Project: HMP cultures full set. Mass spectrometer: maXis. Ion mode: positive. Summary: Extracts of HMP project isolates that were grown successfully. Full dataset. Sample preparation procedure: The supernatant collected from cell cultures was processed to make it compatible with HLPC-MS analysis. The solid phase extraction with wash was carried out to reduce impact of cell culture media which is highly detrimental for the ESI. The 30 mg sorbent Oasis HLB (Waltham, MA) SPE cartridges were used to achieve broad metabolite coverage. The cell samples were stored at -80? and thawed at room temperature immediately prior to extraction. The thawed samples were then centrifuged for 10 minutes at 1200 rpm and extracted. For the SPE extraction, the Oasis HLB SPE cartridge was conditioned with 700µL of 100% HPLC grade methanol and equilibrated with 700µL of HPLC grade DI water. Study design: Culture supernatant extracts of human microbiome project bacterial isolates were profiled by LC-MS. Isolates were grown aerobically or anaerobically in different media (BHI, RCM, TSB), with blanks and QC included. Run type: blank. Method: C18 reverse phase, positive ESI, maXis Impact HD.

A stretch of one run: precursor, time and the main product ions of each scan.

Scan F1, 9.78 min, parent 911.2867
(101.0697,7)|(149.0440,8)|(225.0410,12)|(299.0598,8)|(355.0692,10)|(360.0363,8)|(907.3067,22)|(908.2888,25)|
(909.2778,26)|(911.2911,100)

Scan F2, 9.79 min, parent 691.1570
(239.0957,8)|(357.0660,5)|(360.0263,5)|(361.0224,7)|(431.0848,9)|(432.0911,8)|(433.0866,7)|(688.2016,6)|
(689.1569,100)|(691.1572,51)

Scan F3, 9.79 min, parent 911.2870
(267.0048,5)|(283.0483,4)|(285.0195,6)|(359.0274,5)|(420.9992,4)|(505.1018,4)|(907.2915,41)|(908.2903,36)|
(909.3098,36)|(911.2870,100)

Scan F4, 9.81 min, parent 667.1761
(149.0426,61)|(167.0540,39)|(225.0413,60)|(239.0954,48)|(285.0107,39)|(299.0615,51)|(355.0677,36)|(359.0272,69)|
(429.0879,100)|(430.0934,32)

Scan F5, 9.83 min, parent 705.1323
(167.0554,3)|(249.9829,2)|(275.1389,2)|(286.2701,2)|(327.1321,2)|(356.0689,2)|(359.0228,3)|(418.9903,2)|
(703.4733,2)|(705.1337,100)

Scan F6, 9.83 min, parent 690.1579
(225.0438,8)|(239.0933,9)|(357.0687,12)|(358.0667,8)|(361.0266,8)|(430.0894,12)|(431.0854,26)|(432.0879,20)|
(687.1978,11)|(690.1577,100)

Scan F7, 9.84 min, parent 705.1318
(109.0975,1)|(167.0543,2)|(239.0982,2)|(314.8880,2)|(339.0417,1)|(371.0992,1)|(398.3803,2)|(408.1691,1)|
(481.2131,1)|(705.1323,100)

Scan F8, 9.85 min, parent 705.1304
(109.0981,3)|(167.0549,2)|(275.1690,2)|(299.0602,2)|(355.0694,2)|(432.9814,2)|(646.0251,2)|(702.2292,2)|
(703.2582,2)|(705.1316,100)

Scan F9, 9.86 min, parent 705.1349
(225.0466,1)|(227.0239,1)|(357.0574,1)|(400.9901,1)|(696.4860,1)|(702.2109,1)|(702.2618,2)|(703.2197,2)|
(703.3613,1)|(705.1336,100)

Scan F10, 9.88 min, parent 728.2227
(223.0646,19)|(225.0440,27)|(297.0830,19)|(299.0607,32)|(355.0707,51)|(359.0275,25)|(371.1002,39)|(429.0900,100)|
(430.0918,40)|(431.0880,24)

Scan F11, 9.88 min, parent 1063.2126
(239.0950,6)|(281.0504,5)|(285.0093,3)|(299.0650,3)|(300.0631,4)|(356.0686,5)|(1059.2559,9)|(1060.2515,13)|
(1061.2621,11)|(1063.2128,100)

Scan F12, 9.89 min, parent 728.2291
(207.0310,24)|(223.0627,63)|(225.0436,58)|(297.0810,46)|(299.0622,66)|(355.0706,100)|(356.0711,24)|(371.1022,89)|
(429.0902,55)|(430.0893,29)

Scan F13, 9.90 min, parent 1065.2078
(190.9195,2)|(209.0198,4)|(281.0487,4)|(359.0205,2)|(1061.1815,3)|(1061.2332,10)|(1062.2583,11)|(1063.2126,100)|
(1063.4203,2)|(1065.2063,99)

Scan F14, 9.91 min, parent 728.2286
(223.0636,76)|(225.0429,96)|(281.0513,34)|(285.0090,30)|(297.0800,66)|(299.0626,65)|(300.0614,31)|(355.0710,100)|
(371.1020,89)|(429.0881,67)

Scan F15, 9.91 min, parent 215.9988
(87.9765,100)|(128.9198,7)|(147.1031,9)|(148.1025,8)|(161.1206,10)|(173.9903,48)|(174.1064,14)|(186.0970,10)|
(198.0996,7)|(214.0802,11)

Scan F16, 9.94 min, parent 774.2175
(207.0676,8)|(225.0437,9)|(237.0782,100)|(238.0809,23)|(239.0913,8)|(281.0507,7)|(299.0603,12)|(359.0274,7)|
(503.1077,9)|(771.3099,7)

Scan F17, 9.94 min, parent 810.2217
(207.0706,10)|(209.0629,5)|(223.0626,11)|(237.0783,100)|(238.0795,40)|(239.0767,35)|(240.0791,7)|(312.0956,5)|
(807.2609,5)|(810.2155,23)

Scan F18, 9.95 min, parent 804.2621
(181.0690,3)|(207.0683,6)|(223.0630,10)|(237.0787,100)|(238.0796,20)|(239.0768,10)|(240.0823,3)|(311.0987,3)

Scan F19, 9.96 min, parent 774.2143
(207.0698,4)|(223.0639,8)|(237.0787,100)|(238.0802,21)|(239.0770,12)|(299.0585,7)|(503.1073,5)|(771.3185,6)|
(772.3032,4)|(774.2116,5)

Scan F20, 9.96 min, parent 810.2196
(147.0652,6)|(163.0581,4)|(207.0681,11)|(223.0633,9)|(225.0457,6)|(237.0781,100)|(238.0803,55)|(239.0771,51)|
(313.0959,10)|(810.2161,72)

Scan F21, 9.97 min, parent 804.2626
(207.0679,3)|(208.0686,2)|(223.0620,8)|(237.0785,100)|(238.0781,19)|(239.0777,10)|(311.1001,4)|(312.0976,2)

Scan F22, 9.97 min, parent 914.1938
(101.0742,8)|(223.0641,10)|(225.0410,11)|(299.0599,12)|(371.1007,18)|(910.2366,7)|(910.2681,8)|(911.2946,19)|
(912.2920,14)|(914.1967,100)

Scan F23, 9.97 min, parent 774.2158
(101.0721,10)|(207.0673,6)|(223.0651,8)|(225.0435,5)|(237.0784,100)|(238.0800,17)|(239.0766,11)|(311.0999,5)|
(503.1129,5)|(774.2081,6)

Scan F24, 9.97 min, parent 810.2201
(207.0674,11)|(225.0608,8)|(237.0797,100)|(238.0793,68)|(239.0805,47)|(240.0737,6)|(311.0934,6)|(317.8783,6)|
(807.5653,7)|(810.2226,79)

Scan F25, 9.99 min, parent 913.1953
(225.0433,6)|(285.0046,5)|(299.0604,12)|(355.0707,14)|(371.1019,13)|(372.0980,10)|(373.0986,5)|(447.1115,7)|
(911.2896,6)|(913.1937,100)

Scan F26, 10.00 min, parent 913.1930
(225.0440,11)|(226.9508,9)|(299.0603,13)|(355.0740,10)|(371.0994,20)|(372.1022,14)|(373.0965,8)|(445.1193,10)|
(446.1185,8)|(913.1930,100)

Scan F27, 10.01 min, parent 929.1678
(158.9654,2)|(226.9528,5)|(235.9685,2)|(289.8580,3)|(299.0756,2)|(353.9233,3)|(390.8375,2)|(397.8610,2)|
(814.7277,2)|(929.1683,100)

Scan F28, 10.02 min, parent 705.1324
(168.9402,2)|(216.9218,2)|(226.9516,4)|(232.8829,2)|(407.8392,2)|(430.9049,2)|(624.8694,3)|(636.3075,2)|
(691.4679,2)|(705.1326,100)
